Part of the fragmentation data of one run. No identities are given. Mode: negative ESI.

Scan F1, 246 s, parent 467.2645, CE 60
strong (>30%): 96.9586 80.9635 79.9557 61.9868
medium (5-30%): 301.8593 269.1003 259.7518 72.0977 60.0587 57.0331

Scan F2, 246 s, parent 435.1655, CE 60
strong (>30%): 150.0311 123.0437 80.9636 79.9559 61.9869 59.0124
medium (5-30%): 432.9062 165.0544 151.0389 149.0232 138.0306 123.0073 121.0286 96.9586
weak (<5%): 125.0191 95.1134

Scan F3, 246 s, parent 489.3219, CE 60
strong (>30%): 96.9585 80.9635 79.9561 61.9868
medium (5-30%): 440.6999 356.0207 328.9618 245.8571 244.0857 137.9169 130.1142 129.1697 83.0486 80.0738 79.0622

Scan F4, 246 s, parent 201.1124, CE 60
strong (>30%): 97.0975 92.3446 74.0235 63.2318 59.7485 55.5250 50.5606

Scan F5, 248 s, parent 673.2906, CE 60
strong (>30%): 80.9637 79.9558
medium (5-30%): 93.9715
weak (<5%): 61.9868

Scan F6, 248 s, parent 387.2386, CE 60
strong (>30%): 96.9584 80.9636 79.9559
medium (5-30%): 263.0212 97.0643 59.0122 57.0332

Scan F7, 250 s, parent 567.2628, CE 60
strong (>30%): 96.9586 79.9559
medium (5-30%): 95.9507 80.9636 61.9868
weak (<5%): 396.7573 266.0830 163.0058 60.9137 51.9134

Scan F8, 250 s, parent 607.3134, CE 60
strong (>30%): 136.0754 61.9867
medium (5-30%): 254.1482 137.0770 121.0520 110.0832 108.0443 95.0361 79.9555 60.0513 59.0125

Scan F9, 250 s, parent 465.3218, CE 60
strong (>30%): 96.9583 80.9636 79.9560 61.9868
medium (5-30%): 232.0107 183.1239 95.0069 57.0330

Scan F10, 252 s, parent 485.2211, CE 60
strong (>30%): 96.9586 79.9558 61.9869
medium (5-30%): 80.9636
weak (<5%): 298.3447 266.7563 232.8443 218.1398 95.9506

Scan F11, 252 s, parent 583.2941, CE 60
strong (>30%): 96.9587 79.9558 61.9869
medium (5-30%): 95.9506 80.9636
weak (<5%): 521.0745 389.9950 209.1805 90.0780

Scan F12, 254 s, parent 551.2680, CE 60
strong (>30%): 96.9586 79.9559
medium (5-30%): 533.7023 511.0880 444.1127 387.0421 325.8207 220.9288 204.0964 151.0061 89.8609 80.9636 61.9869

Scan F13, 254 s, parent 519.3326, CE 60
strong (>30%): 519.3323 201.0157 167.9282 96.9581 80.9637 79.9556 61.9868

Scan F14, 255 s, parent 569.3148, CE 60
strong (>30%): 96.9586
medium (5-30%): 95.9508 80.9636 79.9558 61.9868
weak (<5%): 521.0640

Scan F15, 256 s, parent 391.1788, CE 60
strong (>30%): 80.9638 79.9558
medium (5-30%): 314.8747 137.0234 109.0280 78.9575 63.9606

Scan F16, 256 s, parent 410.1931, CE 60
strong (>30%): 80.9638
medium (5-30%): 96.9587 79.9559 61.9870
weak (<5%): 82.9595 62.0367

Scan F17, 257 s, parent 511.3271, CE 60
strong (>30%): 96.9585 80.9636 79.9558 61.9867
medium (5-30%): 362.7028 233.0799 219.0632 152.0787 124.0057 121.1425

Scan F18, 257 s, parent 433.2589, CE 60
strong (>30%): 96.9585 80.9636 79.9558 61.9868
medium (5-30%): 73.9861 61.0864

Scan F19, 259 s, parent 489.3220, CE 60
strong (>30%): 489.3222 202.8896 96.9585 83.0486 80.9637 79.9559 61.9867
medium (5-30%): 166.8830

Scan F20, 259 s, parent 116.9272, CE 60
strong (>30%): 99.9243
medium (5-30%): 116.9269 100.9243

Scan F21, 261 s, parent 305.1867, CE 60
strong (>30%): 59.0124
medium (5-30%): 201.8233 184.2006 179.2162 96.9584 85.0665 79.9557 69.0930

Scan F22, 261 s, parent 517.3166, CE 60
strong (>30%): 96.9585 80.9638 79.9557 61.9867
medium (5-30%): 223.1847 90.0016 85.0171 59.0122 57.0330

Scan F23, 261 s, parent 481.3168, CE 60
strong (>30%): 79.9558 61.9867 57.0331
medium (5-30%): 423.7464 166.9275 125.0228 124.0147 116.0317 96.9587 87.0216 80.9636 80.0978 65.0016 63.0224

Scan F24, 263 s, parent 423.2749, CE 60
strong (>30%): 423.2737 165.0175 96.9586 80.9636 79.9559 69.0331 61.9866 57.0330

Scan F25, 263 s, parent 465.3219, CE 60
strong (>30%): 96.9585 79.9557 61.9868
medium (5-30%): 357.1519 351.6684 179.1157 160.0399 159.1229 87.9835 80.9635 59.0124

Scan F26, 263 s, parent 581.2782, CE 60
strong (>30%): 96.9587 61.9870
medium (5-30%): 521.0874 139.9777 81.0252 80.9636 79.9558
weak (<5%): 59.0800

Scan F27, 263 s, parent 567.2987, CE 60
strong (>30%): 96.9586 95.9508 79.9557 61.9869
medium (5-30%): 521.0634 469.3288 258.3169 80.9636

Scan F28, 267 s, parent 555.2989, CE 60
strong (>30%): 96.9586 61.9869
medium (5-30%): 98.9544 95.9507 80.9637 79.9557
weak (<5%): 555.2928 520.1351 186.8498 98.9625 85.0876

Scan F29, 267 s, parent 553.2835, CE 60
strong (>30%): 96.9586 79.9558
medium (5-30%): 95.9508 80.9634 61.9869
weak (<5%): 553.2897 516.0090 59.0124

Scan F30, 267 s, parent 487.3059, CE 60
strong (>30%): 96.9587 61.9867
medium (5-30%): 121.0631 80.9634 79.9559
weak (<5%): 432.6584 69.8843 64.0524 55.9725 55.9365

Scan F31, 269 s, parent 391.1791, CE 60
strong (>30%): 80.9636 79.9558
medium (5-30%): 96.9587
weak (<5%): 52.8935

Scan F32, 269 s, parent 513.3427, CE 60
strong (>30%): 96.9588 79.9559 61.9868
medium (5-30%): 403.4057 270.2125 156.0605 131.8654 88.0656 80.9638 67.0225

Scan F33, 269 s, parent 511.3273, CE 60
strong (>30%): 96.9587 80.9636 79.9558 61.9868
medium (5-30%): 329.8930 132.9844

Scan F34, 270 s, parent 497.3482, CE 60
strong (>30%): 96.9587 79.9558 61.9869
medium (5-30%): 262.1705 215.1464 191.0399 169.9951

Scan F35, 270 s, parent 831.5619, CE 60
strong (>30%): 652.6879 492.5905 444.7159 359.9224 185.0569 132.0654 61.9992 61.9867

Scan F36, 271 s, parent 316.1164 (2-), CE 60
strong (>30%): 96.9586 95.9508 79.9557
medium (5-30%): 629.2549 349.1723 278.6236 277.8983 218.8777 80.9635
weak (<5%): 161.7815 159.8363 105.6727 84.5208 52.2425

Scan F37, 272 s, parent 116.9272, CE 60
strong (>30%): 99.9244
medium (5-30%): 116.9270 100.9245

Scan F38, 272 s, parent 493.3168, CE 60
strong (>30%): 79.9558 61.9867
medium (5-30%): 483.2434 127.0194 123.1081 96.9584 80.9638 78.9575

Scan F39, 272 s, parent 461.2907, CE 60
strong (>30%): 259.8830 192.0322 96.9588 80.9636 79.9559 75.0814 61.9868

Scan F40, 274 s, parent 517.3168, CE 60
strong (>30%): 333.3174 96.9586 79.9557 61.9869 57.0330
medium (5-30%): 305.0015 270.7067 223.2011 195.8240 167.9619 123.0044 90.9945 82.9944 58.0137

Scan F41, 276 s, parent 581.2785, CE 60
strong (>30%): 96.9586 79.9558
medium (5-30%): 95.9508 80.9637
weak (<5%): 581.2792 519.2783 61.9867

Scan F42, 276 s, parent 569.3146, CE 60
strong (>30%): 96.9587
medium (5-30%): 83.0487 80.9638 79.9559 61.9869
weak (<5%): 569.3133 95.9508

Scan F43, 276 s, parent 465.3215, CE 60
strong (>30%): 465.3246 96.9586 79.9558 61.9868 57.0331
medium (5-30%): 167.8806 151.0846 150.0695 108.8935 96.9256 78.9577 74.0232 73.0279 69.0330 57.0089

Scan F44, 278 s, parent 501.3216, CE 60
strong (>30%): 501.3160 96.9585 61.9867
medium (5-30%): 265.0409 250.8131 200.9933 123.0409 83.0485 79.9558 71.9993 69.1007

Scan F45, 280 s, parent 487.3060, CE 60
strong (>30%): 96.9586
medium (5-30%): 487.3073 468.1083 80.9636 79.9561 71.0486 70.0584 69.0331 61.9868
weak (<5%): 88.9707 85.0281

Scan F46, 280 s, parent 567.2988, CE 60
strong (>30%): 96.9586 79.9558
medium (5-30%): 95.9508 80.9635 61.9868
weak (<5%): 476.8617 422.8778 157.8354 151.0053 90.9665 83.0487

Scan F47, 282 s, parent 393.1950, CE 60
strong (>30%): 80.9637
medium (5-30%): 79.9559

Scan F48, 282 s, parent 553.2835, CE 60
strong (>30%): 96.9586
medium (5-30%): 95.9507 79.9559 61.9868
weak (<5%): 80.9636

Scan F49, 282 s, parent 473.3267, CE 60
strong (>30%): 473.3258 96.9585 79.9559
medium (5-30%): 199.7749 153.0285 115.0496 81.0327 61.9867 60.9915

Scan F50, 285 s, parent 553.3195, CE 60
strong (>30%): 96.9586
medium (5-30%): 95.9509 79.9558 61.9869
weak (<5%): 80.9636

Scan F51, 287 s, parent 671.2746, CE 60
strong (>30%): 80.9636
medium (5-30%): 79.9558
weak (<5%): 464.3616 239.7367 182.8137 151.9993 61.9866

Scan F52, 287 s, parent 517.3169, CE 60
strong (>30%): 263.1571 194.0741 96.9585 68.0835 56.0187

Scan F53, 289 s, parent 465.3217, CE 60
strong (>30%): 465.3219 323.2109 280.0621 228.8067 212.7808 96.9854 96.9584 80.9636 79.9558 73.0279 72.0350 61.9872 58.9003 57.0330 55.0172 53.9403

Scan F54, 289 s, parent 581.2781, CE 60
strong (>30%): 96.9586 79.9558 61.9867
medium (5-30%): 249.2251 166.8486 95.9506 80.9635

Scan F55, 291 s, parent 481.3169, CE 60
strong (>30%): 96.9585 79.9558 61.9868
medium (5-30%): 351.7219 322.7493 261.0127 177.9910 92.0670 80.9637 74.0048 51.9334

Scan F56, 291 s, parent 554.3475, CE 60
strong (>30%): 96.9586 79.9559 61.9868
medium (5-30%): 249.0034 119.0488 95.9505 80.9633
weak (<5%): 419.4353 268.7152 209.1801 79.9596

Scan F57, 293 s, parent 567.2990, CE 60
strong (>30%): 96.9585 79.9558
medium (5-30%): 95.9505 61.9868
weak (<5%): 419.8093 191.0046 178.0343 80.9638

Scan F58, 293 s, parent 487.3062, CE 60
strong (>30%): 96.9586 61.9868
medium (5-30%): 444.4893 393.2168 343.7429 306.2191 288.2860 274.0846 114.1335 79.9557

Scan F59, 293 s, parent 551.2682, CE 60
strong (>30%): 96.9586 95.9506 79.9558 61.9869
medium (5-30%): 80.9636
weak (<5%): 290.2208 108.9174 65.0296

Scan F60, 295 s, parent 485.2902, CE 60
strong (>30%): 96.9585 61.9868
medium (5-30%): 393.2118 349.2531 227.7875 221.9371 83.0486 79.9557

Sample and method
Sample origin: Rattus norvegicus
Acquired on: Thermo Q Exactive Orbitrap
Preparation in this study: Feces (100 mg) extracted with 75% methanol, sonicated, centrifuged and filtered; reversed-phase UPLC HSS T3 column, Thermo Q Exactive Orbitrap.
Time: 2 weeks
Health: CCl4-induced liver fibrosis
Material: feces
Dose: 100 mg/kg body weight
Sample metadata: chromatography: Reversed phase; ACQUITY UPLC HSS T3 (100 x 2.1mm, 1.8um)
Study: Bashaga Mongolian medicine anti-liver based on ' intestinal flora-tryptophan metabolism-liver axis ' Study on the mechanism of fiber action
